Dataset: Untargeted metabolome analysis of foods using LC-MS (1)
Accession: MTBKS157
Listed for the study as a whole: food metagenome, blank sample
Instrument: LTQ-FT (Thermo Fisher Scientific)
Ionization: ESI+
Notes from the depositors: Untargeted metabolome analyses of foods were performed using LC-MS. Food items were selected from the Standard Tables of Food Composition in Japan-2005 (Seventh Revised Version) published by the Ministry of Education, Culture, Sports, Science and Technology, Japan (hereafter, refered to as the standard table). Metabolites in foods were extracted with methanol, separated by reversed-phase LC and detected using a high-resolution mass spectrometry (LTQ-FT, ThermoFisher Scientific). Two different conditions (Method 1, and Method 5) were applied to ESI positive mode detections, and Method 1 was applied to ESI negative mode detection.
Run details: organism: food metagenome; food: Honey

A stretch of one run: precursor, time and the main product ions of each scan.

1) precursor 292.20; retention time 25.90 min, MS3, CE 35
| mz | Abundance (%) |
| --- | --- |
| 246.4009 | 6 |
| 244.1536 | 100 |
| 232.4901 | 57 |
| 227.1221 | 69 |
| 192.4569 | 61 |

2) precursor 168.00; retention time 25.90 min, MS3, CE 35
| mz | Abundance (%) |
| --- | --- |
| 149.9253 | 64 |
| 140.0436 | 5 |
| 137.8825 | 25 |
| 127.0679 | 9 |
| 125.9681 | 56 |
| 122.0571 | 11 |
| 109.9790 | 100 |
| 108.0452 | 2 |
| 97.9045 | 7 |
| 79.8177 | 3 |
| 69.0998 | 2 |

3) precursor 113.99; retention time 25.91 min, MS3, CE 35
| mz | Abundance (%) |
| --- | --- |
| 95.9179 | 100 |

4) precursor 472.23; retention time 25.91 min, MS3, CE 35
| mz | Abundance (%) |
| --- | --- |
| 454.2325 | 87 |
| 444.3047 | 2 |
| 436.2867 | 16 |
| 418.2072 | 1 |
| 408.3048 | 1 |
| 406.2690 | 38 |
| 388.1429 | 2 |
| 334.2112 | 1 |
| 310.2239 | 100 |
| 294.1667 | 3 |
| 292.2159 | 45 |
| 274.1030 | 1 |
| 264.1297 | 4 |
| 244.0911 | 3 |
| 198.0704 | 1 |
| 178.1796 | 1 |
| 165.9974 | 2 |

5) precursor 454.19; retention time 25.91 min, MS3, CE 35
| mz | Abundance (%) |
| --- | --- |
| 436.3050 | 100 |
| 418.6013 | 11 |
| 406.3035 | 36 |
| 388.6084 | 1 |
| 387.8391 | 17 |
| 352.0336 | 5 |
| 310.0466 | 16 |
| 292.1031 | 19 |
| 264.2786 | 4 |

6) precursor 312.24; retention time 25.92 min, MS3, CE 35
| mz | Abundance (%) |
| --- | --- |
| 294.1866 | 100 |
| 292.1246 | 7 |
| 283.9694 | 21 |
| 282.1926 | 4 |
| 266.1936 | 18 |
| 265.1752 | 2 |
| 264.1747 | 5 |
| 180.0913 | 3 |
| 179.1892 | 3 |
| 178.0324 | 3 |
| 167.9798 | 7 |
| 167.0903 | 4 |
| 166.0670 | 9 |
| 132.0190 | 2 |
| 121.0063 | 2 |
| 119.9289 | 2 |

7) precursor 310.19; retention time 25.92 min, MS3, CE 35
| mz | Abundance (%) |
| --- | --- |
| 292.1965 | 100 |
| 282.2093 | 24 |
| 264.2112 | 24 |
| 255.3801 | 3 |
| 244.2352 | 1 |
| 232.1611 | 4 |
| 207.9119 | 3 |
| 178.1030 | 7 |
| 166.1364 | 19 |
| 132.0736 | 2 |

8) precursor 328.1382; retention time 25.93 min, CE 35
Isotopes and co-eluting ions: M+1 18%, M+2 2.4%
| mz | Abundance (%) |
| --- | --- |
| 311.1383 | 100 |

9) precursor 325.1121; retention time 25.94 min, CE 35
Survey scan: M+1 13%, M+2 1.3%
| mz | Abundance (%) |
| --- | --- |
| 307.9428 | 50 |
| 271.8109 | 7 |
| 269.2308 | 100 |
| 268.1503 | 23 |
| 245.8768 | 29 |

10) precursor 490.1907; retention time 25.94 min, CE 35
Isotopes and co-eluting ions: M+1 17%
| mz | Abundance (%) |
| --- | --- |
| 472.2056 | 100 |
| 454.3104 | 9 |
| 406.2166 | 1 |
| 328.1921 | 4 |
| 310.1626 | 4 |
| 166.0891 | 5 |

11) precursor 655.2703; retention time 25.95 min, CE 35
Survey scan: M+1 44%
| mz | Abundance (%) |
| --- | --- |
| 637.3033 | 81 |
| 636.6203 | 56 |
| 633.9631 | 21 |
| 619.2316 | 7 |
| 616.5154 | 11 |
| 610.2465 | 10 |
| 575.3708 | 10 |
| 571.4697 | 7 |
| 567.4189 | 22 |
| 541.3651 | 29 |
| 505.9879 | 12 |
| 493.1570 | 8 |
| 475.4112 | 4 |
| 367.1445 | 100 |
| 299.0780 | 4 |

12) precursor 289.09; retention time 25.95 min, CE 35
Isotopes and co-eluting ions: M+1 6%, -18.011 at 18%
| mz | Abundance (%) |
| --- | --- |
| 280.1214 | 29 |
| 271.0729 | 100 |
| 252.9637 | 53 |
| 243.0345 | 20 |
| 241.0657 | 15 |
| 235.1382 | 7 |
| 229.2054 | 6 |
| 225.1616 | 3 |
| 223.0845 | 37 |
| 216.8607 | 6 |
| 210.8390 | 6 |
| 204.9795 | 9 |
| 199.0745 | 8 |
| 194.9599 | 9 |
| 193.0532 | 5 |
| 189.1825 | 2 |
| 185.2338 | 3 |
| 182.9186 | 2 |
| 180.9313 | 20 |
| 177.9410 | 8 |
| 169.2140 | 12 |
| 163.1687 | 4 |
| 160.9072 | 3 |
| 157.0303 | 4 |
| 153.0407 | 2 |
| 150.9314 | 2 |
| 149.1493 | 3 |
| 145.0035 | 19 |
| 138.9262 | 4 |
| 136.8184 | 3 |
| 130.8345 | 2 |
| 126.9166 | 29 |
| 116.9773 | 7 |
| 110.8728 | 13 |
| 106.9439 | 3 |
| 97.0922 | 3 |
